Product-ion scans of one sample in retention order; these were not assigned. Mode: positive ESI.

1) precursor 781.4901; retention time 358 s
mz_values = [781.491, 357.279, 373.270, 355.263, 709.477, 445.308, 371.260, 437.190, 307.235, 335.219, 391.282, 389.271, 193.122, 325.252]
intensity_values = [100, 18, 11, 11, 6, 5, 5, 5, 4, 4, 4, 4, 3, 3]

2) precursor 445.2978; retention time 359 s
mz_values = [445.299, 235.107, 119.087, 151.074, 147.116, 174.129, 269.187, 306.282, 133.100, 175.111, 393.275, 427.290, 410.759, 149.096]
intensity_values = [100, 6, 5, 5, 5, 5, 5, 5, 5, 5, 4, 4, 4, 4]

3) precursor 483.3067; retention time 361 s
mz_values = [437.263, 483.306, 438.266, 481.291, 149.096, 431.244, 133.097, 183.121, 335.190, 450.263, 439.263, 449.256, 432.253, 427.206]
intensity_values = [100, 86, 40, 22, 18, 16, 13, 12, 11, 11, 10, 9, 9, 9]

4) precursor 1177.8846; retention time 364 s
mz_values = [357.280, 358.282, 375.289, 785.592, 339.267, 376.292, 786.595, 359.284, 373.272, 355.262, 767.580, 340.271]
intensity_values = [100, 35, 19, 10, 7, 5, 5, 4, 3, 2, 2, 2]

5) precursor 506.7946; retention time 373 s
mz_values = [248.019, 504.372, 355.261, 266.033, 447.244, 159.113, 230.011, 356.263, 357.278, 467.268, 449.259, 431.245, 437.259, 411.216]
intensity_values = [100, 98, 96, 87, 70, 54, 53, 50, 50, 49, 49, 49, 45, 44]

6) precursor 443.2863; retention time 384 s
mz_values = [443.285, 425.277, 235.105, 151.072, 441.301, 149.096, 145.104, 159.119, 421.205, 175.148, 189.126, 153.099, 285.181, 426.301]
intensity_values = [100, 19, 17, 12, 12, 10, 10, 9, 9, 9, 9, 9, 8, 8]

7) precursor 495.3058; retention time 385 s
mz_values = [222.127, 495.306, 184.073, 335.207, 188.143, 130.062, 205.079, 185.077, 223.129, 124.055, 409.204, 449.262, 461.288, 131.069]
intensity_values = [100, 73, 55, 30, 25, 19, 15, 13, 13, 13, 13, 13, 11, 11]

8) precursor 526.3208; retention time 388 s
mz_values = [526.320, 490.308, 490.810, 491.313, 507.279, 93.068, 131.068, 181.082, 504.299, 222.128, 437.198, 119.103, 280.054, 143.082]
intensity_values = [100, 58, 24, 19, 9, 7, 7, 6, 6, 6, 5, 5, 5, 5]

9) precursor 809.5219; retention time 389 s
mz_values = [809.522, 737.500, 738.508, 568.025, 352.259, 432.757, 543.859, 807.026, 409.916, 276.113, 680.980, 739.530, 353.400, 395.274]
intensity_values = [100, 7, 3, 1, 1, 1, 1, 1, 1, 1, 1, 1, 1, 1]

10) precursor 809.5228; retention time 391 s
mz_values = [809.522, 737.503, 738.506, 483.305, 353.201, 351.250, 739.501, 403.186, 272.150, 120.083, 741.507, 747.458, 791.546, 310.050]
intensity_values = [100, 5, 3, 1, 1, 1, 1, 1, 1, 1, 1, 1, 1, 1]

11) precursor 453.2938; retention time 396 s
mz_values = [453.294, 366.263, 189.127, 207.101, 185.133, 165.094, 359.273, 149.096, 149.132, 135.115, 159.117, 91.052, 95.084, 322.317]
intensity_values = [100, 72, 52, 41, 40, 39, 36, 35, 35, 34, 33, 32, 32, 30]

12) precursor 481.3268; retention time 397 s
mz_values = [481.326, 397.270, 463.289, 446.779, 308.290, 307.287, 314.225, 447.285, 306.275, 159.089, 191.105, 345.097, 171.132, 353.198]
intensity_values = [100, 18, 6, 6, 5, 5, 5, 5, 5, 5, 4, 4, 4, 4]

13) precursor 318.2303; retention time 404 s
mz_values = [79.057, 135.084, 95.045, 134.104, 120.025, 107.083, 281.104, 139.008, 214.126, 194.131, 133.096, 151.109, 119.110, 137.132]
intensity_values = [100, 99, 97, 89, 88, 85, 85, 83, 83, 82, 81, 81, 80, 80]

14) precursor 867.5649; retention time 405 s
mz_values = [867.566, 795.544, 465.300, 425.265, 796.556, 427.281, 426.275, 851.365, 229.069, 569.237, 467.309, 798.531, 664.348, 164.937]
intensity_values = [100, 4, 4, 3, 2, 2, 1, 1, 1, 1, 1, 1, 1, 1]

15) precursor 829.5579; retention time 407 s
mz_values = [425.266, 427.281, 426.270, 428.285, 443.275]
intensity_values = [100, 60, 27, 18, 2]

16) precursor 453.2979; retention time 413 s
mz_values = [453.297, 355.212, 95.082, 151.079, 317.247, 137.056, 151.035, 318.249, 165.091, 319.192, 443.062, 145.073, 189.130, 133.052]
intensity_values = [100, 12, 9, 8, 8, 8, 8, 8, 8, 7, 7, 7, 6, 6]

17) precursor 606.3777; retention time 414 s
mz_values = [606.375, 570.363, 570.866, 571.362, 142.942, 131.070, 81.100, 453.339, 339.201, 479.279, 336.192, 319.223, 309.170, 145.106]
intensity_values = [100, 40, 28, 11, 8, 7, 6, 5, 5, 5, 5, 5, 5, 5]

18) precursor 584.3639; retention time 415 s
mz_values = [584.362, 548.352, 548.855, 549.357, 317.206, 131.070, 223.126, 214.047, 355.211, 225.036, 335.120, 350.675, 369.199, 519.321]
intensity_values = [100, 38, 32, 9, 8, 8, 7, 7, 5, 4, 4, 4, 4, 4]

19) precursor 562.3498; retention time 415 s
mz_values = [562.350, 526.338, 526.840, 527.344, 131.069, 146.063, 288.146, 235.204, 560.330, 327.179, 527.828, 147.117, 438.263, 560.370]
intensity_values = [100, 60, 48, 18, 11, 8, 7, 7, 6, 5, 5, 5, 5, 5]

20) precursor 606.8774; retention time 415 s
mz_values = [606.878, 570.367, 570.868, 117.091, 131.068, 571.371, 231.120, 335.128, 512.313, 231.074, 272.176, 355.253, 99.084, 486.276]
intensity_values = [100, 97, 55, 14, 12, 10, 6, 6, 6, 6, 6, 6, 6, 6]

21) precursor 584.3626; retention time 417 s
mz_values = [584.360, 548.352, 548.854, 549.361, 301.139, 230.115, 429.289, 549.848, 439.141, 154.947, 371.289, 541.280, 325.213, 169.016]
intensity_values = [100, 39, 38, 12, 10, 7, 7, 6, 5, 5, 5, 5, 4, 4]

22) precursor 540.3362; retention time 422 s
mz_values = [540.337, 504.329, 504.820, 511.328, 497.357, 505.337, 303.134, 511.836, 335.223, 360.072, 283.093, 117.088, 371.443, 194.106]
intensity_values = [100, 7, 6, 6, 6, 4, 4, 4, 4, 3, 3, 3, 3, 3]

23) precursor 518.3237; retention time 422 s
mz_values = [518.323, 491.274, 489.321, 433.242, 301.140, 251.023, 121.108, 353.200, 515.327, 313.198, 247.167, 129.046, 174.099, 301.109]
intensity_values = [100, 7, 7, 4, 3, 3, 3, 3, 3, 3, 3, 3, 3, 3]

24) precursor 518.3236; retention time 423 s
mz_values = [518.324, 137.129, 317.166, 176.990, 240.142, 353.200, 335.189, 482.303, 489.323, 482.815, 147.122, 301.144, 133.109, 277.214]
intensity_values = [100, 9, 7, 7, 6, 6, 6, 5, 5, 5, 5, 5, 5, 4]

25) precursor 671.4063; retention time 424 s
mz_values = [583.392, 583.895, 584.393, 671.405, 584.896, 583.997, 131.071, 112.081, 195.115, 250.182, 551.330, 279.211, 429.289, 447.292]
intensity_values = [100, 87, 36, 18, 10, 6, 5, 4, 4, 4, 4, 4, 4, 4]

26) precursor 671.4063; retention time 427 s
mz_values = [583.391, 583.892, 584.396, 123.118, 668.392, 584.891, 671.401, 403.172, 175.144, 293.211, 380.296, 131.070, 583.019, 470.721]
intensity_values = [100, 81, 41, 9, 8, 7, 7, 7, 7, 6, 6, 6, 6, 6]

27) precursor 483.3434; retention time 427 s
mz_values = [483.343, 481.322, 447.256, 353.206, 465.324, 317.179, 480.110, 307.149, 354.200, 331.173, 223.152, 269.154, 148.115, 330.786]
intensity_values = [100, 13, 6, 5, 4, 4, 4, 4, 4, 4, 3, 3, 3, 3]

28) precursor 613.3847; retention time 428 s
mz_values = [613.384, 577.373, 577.876, 578.377, 335.123, 131.071, 337.109, 230.116, 275.196, 340.285, 548.354, 611.369, 149.095, 301.138]
intensity_values = [100, 42, 39, 23, 8, 8, 6, 6, 6, 5, 5, 5, 5, 5]

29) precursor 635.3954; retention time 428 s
mz_values = [635.396, 599.387, 599.885, 131.073, 600.384, 153.091, 341.201, 247.206, 372.222, 357.233, 633.438, 142.935, 371.217, 327.195]
intensity_values = [100, 38, 29, 18, 11, 7, 6, 5, 5, 5, 5, 5, 5, 4]

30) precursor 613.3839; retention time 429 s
mz_values = [613.384, 577.373, 577.875, 578.370, 131.068, 578.882, 301.137, 335.122, 202.082, 303.144, 189.103, 405.492, 499.305, 310.971]
intensity_values = [100, 41, 34, 18, 7, 6, 5, 5, 4, 4, 4, 3, 3, 3]

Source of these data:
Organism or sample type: Mus musculus
Acquired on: maXis
Sample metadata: time: day after treatment: d11; treatment stage: Post-treatment; material: feces; method: C18 reverse phase, positive ESI LC-MS/MS; treatment: drinking water only (control)
